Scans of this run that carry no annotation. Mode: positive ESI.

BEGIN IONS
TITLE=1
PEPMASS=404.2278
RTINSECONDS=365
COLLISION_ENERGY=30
88.1120 100
105.5581 29
113.8048 27
255.6947 24
END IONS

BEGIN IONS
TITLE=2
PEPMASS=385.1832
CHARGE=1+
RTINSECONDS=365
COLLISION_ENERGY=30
59.0603 88
68.0833 41
88.1121 81
97.0649 100
109.0649 77
255.1203 54
END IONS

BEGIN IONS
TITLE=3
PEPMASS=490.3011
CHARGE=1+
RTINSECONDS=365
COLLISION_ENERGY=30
58.8188 30
59.4716 25
67.8525 25
88.1120 100
320.6994 26
END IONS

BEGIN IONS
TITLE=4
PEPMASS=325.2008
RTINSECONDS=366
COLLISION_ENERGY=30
123.0798 100
186.8314 72
234.0577 92
END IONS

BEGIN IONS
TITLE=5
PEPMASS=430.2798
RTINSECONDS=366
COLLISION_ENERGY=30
54.0075 23
61.9058 23
72.0983 21
88.1120 100
98.0897 21
203.9883 27
204.1633 25
END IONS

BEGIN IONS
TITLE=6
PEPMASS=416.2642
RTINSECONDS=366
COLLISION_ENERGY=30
58.7063 21
66.8160 21
87.3858 21
88.1116 100
108.7969 22
119.0854 26
138.7627 19
364.2950 30
END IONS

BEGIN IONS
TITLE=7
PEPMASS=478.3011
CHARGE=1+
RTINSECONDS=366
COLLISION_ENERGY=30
59.0605 12
88.1119 100
97.0644 14
202.2417 9
END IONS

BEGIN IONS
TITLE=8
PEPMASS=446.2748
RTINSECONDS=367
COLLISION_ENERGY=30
59.0601 45
82.9711 44
88.1121 100
101.0240 47
102.1276 63
105.0666 41
END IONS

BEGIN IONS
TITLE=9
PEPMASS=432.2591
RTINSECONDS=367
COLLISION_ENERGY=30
88.1118 100
99.0446 21
355.2828 20
END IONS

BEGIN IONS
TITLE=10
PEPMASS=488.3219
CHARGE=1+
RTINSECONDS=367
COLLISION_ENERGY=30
63.0277 24
88.1121 100
91.0423 29
130.0005 27
371.3517 32
END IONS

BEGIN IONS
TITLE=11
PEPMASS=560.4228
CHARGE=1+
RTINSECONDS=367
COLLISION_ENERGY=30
88.1119 96
97.0646 33
102.1277 100
492.0145 30
525.8959 36
END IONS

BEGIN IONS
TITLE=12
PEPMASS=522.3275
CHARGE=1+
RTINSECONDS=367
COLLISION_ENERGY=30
88.1119 100
97.0642 48
129.2890 45
224.3033 42
END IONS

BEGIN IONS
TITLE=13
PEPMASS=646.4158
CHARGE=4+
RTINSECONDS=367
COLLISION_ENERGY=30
202.1079 46
216.1219 36
255.5925 23
258.2306 23
266.9317 25
289.1855 23
293.2123 26
325.7252 29
334.7293 38
485.3011 26
646.4138 100
END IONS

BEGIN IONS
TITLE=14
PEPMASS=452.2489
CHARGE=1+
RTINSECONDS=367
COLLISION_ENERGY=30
50.6679 74
92.5695 83
95.9311 68
108.6602 72
149.5915 92
201.7829 69
239.1503 100
END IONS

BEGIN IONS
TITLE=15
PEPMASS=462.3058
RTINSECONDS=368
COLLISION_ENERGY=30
59.0605 41
88.1120 100
97.0641 36
102.1278 49
324.3058 25
END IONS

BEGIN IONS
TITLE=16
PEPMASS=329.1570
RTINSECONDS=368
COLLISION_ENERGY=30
59.0600 92
123.0798 84
197.0791 100
240.1151 79
END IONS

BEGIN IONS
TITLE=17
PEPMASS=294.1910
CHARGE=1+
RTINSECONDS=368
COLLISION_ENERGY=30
60.8450 68
61.6504 69
145.9995 72
182.1288 100
END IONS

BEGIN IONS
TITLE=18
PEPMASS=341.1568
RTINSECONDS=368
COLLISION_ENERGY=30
56.9745 98
103.8701 95
129.1013 98
130.8572 100
167.0712 98
END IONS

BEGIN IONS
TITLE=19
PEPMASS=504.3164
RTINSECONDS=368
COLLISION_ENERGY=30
56.7305 24
61.8822 28
82.2323 26
88.1120 100
101.0597 30
102.1275 27
END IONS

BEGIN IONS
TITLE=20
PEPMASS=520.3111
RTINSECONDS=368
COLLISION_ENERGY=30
59.0603 54
68.0845 34
88.1121 100
97.0642 41
97.9535 38
102.1276 43
135.0198 30
331.9958 35
356.0714 36
456.7256 35
END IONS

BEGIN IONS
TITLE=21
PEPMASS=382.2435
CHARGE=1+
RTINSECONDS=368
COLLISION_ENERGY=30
62.6343 89
63.1797 100
END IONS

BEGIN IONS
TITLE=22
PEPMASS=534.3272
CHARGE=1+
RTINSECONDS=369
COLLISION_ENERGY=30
74.1336 62
88.1119 100
105.4065 61
109.6386 72
147.5335 71
153.4571 66
181.2451 61
317.8634 60
350.1530 62
END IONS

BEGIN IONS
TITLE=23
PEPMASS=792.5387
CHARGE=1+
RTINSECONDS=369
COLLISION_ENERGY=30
135.1185 11
184.0732 100
211.1987 9
617.5135 14
END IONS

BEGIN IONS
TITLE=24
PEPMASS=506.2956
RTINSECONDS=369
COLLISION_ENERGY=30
62.0094 25
88.1120 100
104.0426 25
270.2728 28
283.9172 28
END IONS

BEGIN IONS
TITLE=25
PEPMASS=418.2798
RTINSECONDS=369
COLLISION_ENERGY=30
59.0603 43
65.0883 31
74.0968 37
88.1120 100
97.0649 37
102.1273 30
114.0180 31
358.8665 30
371.3009 34
END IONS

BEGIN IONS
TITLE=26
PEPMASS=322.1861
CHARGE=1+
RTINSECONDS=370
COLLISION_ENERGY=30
92.9910 86
102.2337 84
241.3378 100
END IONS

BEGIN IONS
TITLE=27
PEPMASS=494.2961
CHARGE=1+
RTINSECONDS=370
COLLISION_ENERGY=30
209.7739 100
223.9858 97
279.3033 90
403.1394 97
END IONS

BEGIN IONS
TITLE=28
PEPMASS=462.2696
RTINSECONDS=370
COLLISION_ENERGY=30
59.0600 35
74.0961 25
88.1121 100
102.1276 44
190.8427 34
END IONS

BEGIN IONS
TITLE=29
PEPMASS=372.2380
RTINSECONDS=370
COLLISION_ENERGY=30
58.8188 26
88.1120 100
93.2169 26
129.0537 26
139.1542 24
END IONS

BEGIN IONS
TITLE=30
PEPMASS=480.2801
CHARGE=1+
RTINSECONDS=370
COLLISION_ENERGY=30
58.4434 64
66.3488 64
80.9882 59
88.1119 100
154.4089 62
466.4128 62
END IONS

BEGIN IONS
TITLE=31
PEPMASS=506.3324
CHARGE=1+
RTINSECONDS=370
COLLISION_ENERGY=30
61.5471 24
88.1120 100
97.0648 26
105.4385 19
130.7744 20
253.1823 21
301.5333 18
END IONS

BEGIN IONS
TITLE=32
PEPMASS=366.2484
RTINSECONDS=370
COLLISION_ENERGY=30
58.9984 85
97.1244 86
111.9232 89
272.3197 100
END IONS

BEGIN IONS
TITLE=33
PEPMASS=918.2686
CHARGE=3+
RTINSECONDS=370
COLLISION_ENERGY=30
202.1081 16
284.1853 7
285.1822 13
476.3187 13
485.2921 7
517.3568 8
617.9073 9
618.4048 8
659.4531 9
759.4968 9
817.2104 10
817.8813 8
868.5505 9
918.2719 100
1143.2424 10
1151.7343 10
1152.7253 8
1434.9141 8
END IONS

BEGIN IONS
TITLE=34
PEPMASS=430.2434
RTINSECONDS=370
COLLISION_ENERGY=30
68.9470 29
79.9782 33
88.1119 100
409.2454 35
END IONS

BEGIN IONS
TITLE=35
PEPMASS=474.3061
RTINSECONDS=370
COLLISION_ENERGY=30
57.9963 48
59.0603 64
88.1120 100
102.1272 43
448.4224 51
END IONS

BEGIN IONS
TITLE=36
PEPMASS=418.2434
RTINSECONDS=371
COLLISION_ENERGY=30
59.0605 61
88.1120 100
96.0372 31
97.0644 31
99.0443 48
102.1281 45
114.0410 33
197.0810 32
END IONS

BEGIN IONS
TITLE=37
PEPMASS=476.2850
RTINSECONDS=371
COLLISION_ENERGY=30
54.9741 67
59.0604 85
74.0964 100
88.1120 100
END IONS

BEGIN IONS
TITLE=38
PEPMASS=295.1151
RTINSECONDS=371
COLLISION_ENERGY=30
56.1855 18
98.2060 19
202.4720 18
240.7776 16
295.1172 100
END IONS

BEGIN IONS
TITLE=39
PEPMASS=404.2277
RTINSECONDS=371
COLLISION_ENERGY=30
88.1121 100
92.9935 30
101.9562 33
215.2209 29
277.9516 31
END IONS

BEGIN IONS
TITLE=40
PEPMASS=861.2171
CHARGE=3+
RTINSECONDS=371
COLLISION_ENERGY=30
184.0732 12
184.1691 32
202.1071 34
216.1228 57
284.1843 14
285.1806 23
325.7221 11
367.2607 10
385.2691 11
426.2711 10
476.3169 13
485.2856 19
723.1447 10
761.1459 17
828.1924 10
861.2234 100
868.5500 11
1143.2323 14
END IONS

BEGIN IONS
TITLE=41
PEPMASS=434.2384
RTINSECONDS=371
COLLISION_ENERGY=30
59.0602 76
74.0965 47
88.1119 100
97.0648 37
99.0433 33
END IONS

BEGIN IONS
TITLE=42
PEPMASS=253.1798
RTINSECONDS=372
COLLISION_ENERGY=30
58.9412 69
65.0500 64
95.0854 67
100.8507 63
137.0958 100
253.1824 80
END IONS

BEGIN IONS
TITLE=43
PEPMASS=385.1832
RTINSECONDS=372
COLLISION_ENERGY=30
88.1117 59
94.1002 42
97.0646 100
109.0651 61
123.0415 60
143.1083 34
255.1212 48
END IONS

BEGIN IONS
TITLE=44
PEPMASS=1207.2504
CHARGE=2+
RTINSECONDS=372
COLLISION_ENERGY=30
166.1590 21
202.1082 14
216.1229 79
284.1852 11
285.1805 19
298.2009 21
367.2585 9
391.7448 11
485.2864 15
499.2976 17
581.3806 13
816.5155 12
982.5889 8
999.6478 11
1207.2555 100
1548.9487 9
2115.3276 11
2116.2795 8
END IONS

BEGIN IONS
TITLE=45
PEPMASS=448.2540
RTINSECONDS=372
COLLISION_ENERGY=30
59.0604 18
88.1119 100
94.9437 15
99.0442 13
END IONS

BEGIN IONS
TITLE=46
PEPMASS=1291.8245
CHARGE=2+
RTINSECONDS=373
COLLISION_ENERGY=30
184.1694 24
202.1074 10
216.1227 22
284.1865 6
285.1810 15
298.2010 9
367.2599 7
385.2714 8
467.3495 5
485.2875 6
499.3012 7
568.3604 5
581.3820 5
1051.6520 4
1141.2350 5
1184.7690 5
1291.8301 100
2002.2686 5
END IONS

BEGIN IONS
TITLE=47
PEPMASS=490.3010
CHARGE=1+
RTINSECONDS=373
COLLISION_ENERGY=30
59.0603 72
88.1120 100
99.0445 35
226.0936 27
314.0135 31
END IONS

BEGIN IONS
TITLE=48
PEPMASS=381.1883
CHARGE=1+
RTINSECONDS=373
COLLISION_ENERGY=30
62.2064 76
62.4673 60
72.0192 66
99.4258 72
179.4811 69
381.1927 100
END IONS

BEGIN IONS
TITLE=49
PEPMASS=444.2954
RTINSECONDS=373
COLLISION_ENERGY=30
53.9443 35
59.0603 80
71.0108 34
88.1120 100
91.9979 38
102.1274 41
180.9669 33
188.0714 38
END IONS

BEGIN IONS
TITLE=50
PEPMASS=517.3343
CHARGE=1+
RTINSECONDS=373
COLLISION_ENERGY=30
59.0603 100
88.1122 35
123.0417 31
123.1170 42
202.1095 36
266.7709 27
318.9397 31
408.1762 27
END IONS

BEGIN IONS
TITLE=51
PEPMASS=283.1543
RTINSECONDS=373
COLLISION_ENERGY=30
63.0640 57
104.9925 54
147.1132 47
149.1341 51
283.1507 100
END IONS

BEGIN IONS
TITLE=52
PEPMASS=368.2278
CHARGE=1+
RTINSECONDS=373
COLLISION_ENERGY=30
61.0159 100
72.8844 75
111.9839 88
166.0486 83
202.1965 74
316.1327 87
END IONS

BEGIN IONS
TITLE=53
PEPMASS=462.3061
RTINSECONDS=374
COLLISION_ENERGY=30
59.0602 53
88.1120 100
99.0438 52
102.1276 39
238.0620 32
425.0146 29
448.3567 29
END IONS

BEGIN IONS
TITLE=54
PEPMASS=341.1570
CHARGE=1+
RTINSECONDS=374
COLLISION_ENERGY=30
53.9918 26
59.9524 27
97.0648 34
101.0593 29
209.0784 56
341.1568 100
END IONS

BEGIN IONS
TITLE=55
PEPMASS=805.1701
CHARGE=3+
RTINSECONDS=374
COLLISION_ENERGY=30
184.0732 92
202.1067 30
216.1227 100
217.1263 14
284.1855 13
285.1820 17
325.7247 13
391.7458 16
485.2815 16
533.3359 21
533.8344 16
733.7972 16
768.4623 15
805.1710 99
982.5890 13
1058.1569 15
1058.6531 22
1265.7633 13
END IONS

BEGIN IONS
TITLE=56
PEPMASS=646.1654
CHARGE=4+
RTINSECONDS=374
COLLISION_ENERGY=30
184.0741 36
202.1074 100
216.1242 91
284.1892 52
284.6844 58
285.1821 39
298.9040 32
334.7280 39
342.7957 31
375.7682 33
392.2543 33
476.3155 56
506.6696 50
545.0124 35
592.6442 33
592.8867 37
593.1350 53
2393.2434 36
END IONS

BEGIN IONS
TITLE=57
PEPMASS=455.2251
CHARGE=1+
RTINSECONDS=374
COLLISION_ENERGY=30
59.0571 25
59.0604 100
100.8835 22
135.8256 22
254.8372 23
309.0968 23
455.2273 22
END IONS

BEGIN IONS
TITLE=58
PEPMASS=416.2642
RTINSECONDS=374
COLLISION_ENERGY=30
59.0604 42
88.1120 100
102.1272 27
131.9602 28
END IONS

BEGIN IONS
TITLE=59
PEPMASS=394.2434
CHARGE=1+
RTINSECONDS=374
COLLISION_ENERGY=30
50.9358 85
67.0170 85
88.1118 100
97.0641 93
106.0035 76
107.1476 76
113.0604 82
114.0647 92
143.0994 81
180.1215 75
185.1508 76
194.0840 78
195.1235 84
278.9323 94
328.8319 76
339.0038 80
355.0129 78
389.3075 73
END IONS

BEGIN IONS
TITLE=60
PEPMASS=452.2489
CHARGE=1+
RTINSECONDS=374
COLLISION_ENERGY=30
59.0604 100
89.1075 52
140.8388 72
176.8251 62
END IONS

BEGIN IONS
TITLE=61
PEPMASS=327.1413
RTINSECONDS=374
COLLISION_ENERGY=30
85.0290 100
90.9936 90
263.1583 96
298.7938 92
END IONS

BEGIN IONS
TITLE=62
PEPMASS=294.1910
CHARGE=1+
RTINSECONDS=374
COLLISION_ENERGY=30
51.7778 86
55.2454 100
87.9142 80
91.0021 71
160.3414 73
END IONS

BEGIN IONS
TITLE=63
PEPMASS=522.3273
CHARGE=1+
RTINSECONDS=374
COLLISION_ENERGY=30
59.0604 100
61.0381 54
88.1116 99
97.0648 59
113.0592 66
123.0797 59
475.6880 72
END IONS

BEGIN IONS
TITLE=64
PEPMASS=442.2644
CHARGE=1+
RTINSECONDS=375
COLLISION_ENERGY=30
59.0604 100
102.1285 36
127.1596 32
181.0843 54
END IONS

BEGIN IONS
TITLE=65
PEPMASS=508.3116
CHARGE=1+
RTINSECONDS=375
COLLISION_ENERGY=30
55.8954 43
59.0602 98
88.1119 100
91.9472 47
136.0060 46
157.0846 47
221.0302 42
248.7605 44
360.7270 48
391.0296 50
END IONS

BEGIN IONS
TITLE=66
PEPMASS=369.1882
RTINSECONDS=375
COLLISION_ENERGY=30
56.9293 41
73.0970 47
75.8949 45
94.9893 51
97.0655 51
123.0802 55
209.0787 100
END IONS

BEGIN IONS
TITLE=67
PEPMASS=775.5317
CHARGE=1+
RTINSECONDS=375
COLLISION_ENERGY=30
86.0964 3
184.0732 100
END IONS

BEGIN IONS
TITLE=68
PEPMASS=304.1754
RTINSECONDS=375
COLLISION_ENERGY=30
52.0655 85
58.2557 86
58.6928 88
75.8577 92
79.0176 97
115.8188 88
124.9311 100
END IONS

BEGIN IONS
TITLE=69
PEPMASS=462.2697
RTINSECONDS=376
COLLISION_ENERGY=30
59.0602 90
63.9992 40
88.1120 100
99.0442 48
102.1279 77
182.8875 35
232.7536 37
235.9893 39
END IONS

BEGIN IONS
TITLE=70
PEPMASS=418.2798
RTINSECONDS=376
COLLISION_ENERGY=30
59.0565 38
59.0603 88
64.0224 37
74.0965 61
79.9330 34
88.1121 100
115.0633 44
115.0737 43
123.0421 38
END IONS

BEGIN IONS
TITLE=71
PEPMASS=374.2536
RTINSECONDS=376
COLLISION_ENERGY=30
59.0602 100
74.0964 51
88.1119 95
97.9500 45
122.9454 47
123.0808 46
END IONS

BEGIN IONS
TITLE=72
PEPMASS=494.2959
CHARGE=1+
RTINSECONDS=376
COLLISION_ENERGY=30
55.8611 47
59.0604 100
61.4946 52
77.6933 42
108.3715 46
138.5800 42
152.1871 43
153.3430 42
175.7493 45
247.5265 52
351.1783 46
END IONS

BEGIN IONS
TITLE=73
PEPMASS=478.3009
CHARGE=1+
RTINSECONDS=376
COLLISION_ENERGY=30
59.0604 24
88.1120 100
98.0452 11
267.7986 10
END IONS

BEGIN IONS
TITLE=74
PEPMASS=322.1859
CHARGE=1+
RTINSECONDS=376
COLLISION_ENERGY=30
67.9747 94
74.0285 87
83.5055 83
150.1212 100
END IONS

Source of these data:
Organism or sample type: Caenorhabditis elegans
Acquired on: Thermo Orbitrap ID-X Tribrid
Genotype: osm-8(dr170) mutant
Method: positive mode lipidomics, C18
Material: whole worms (day 1 adults)
Time: day 1 adult
Medium: NGM plates with OP50, 51 mM NaCl
Sample: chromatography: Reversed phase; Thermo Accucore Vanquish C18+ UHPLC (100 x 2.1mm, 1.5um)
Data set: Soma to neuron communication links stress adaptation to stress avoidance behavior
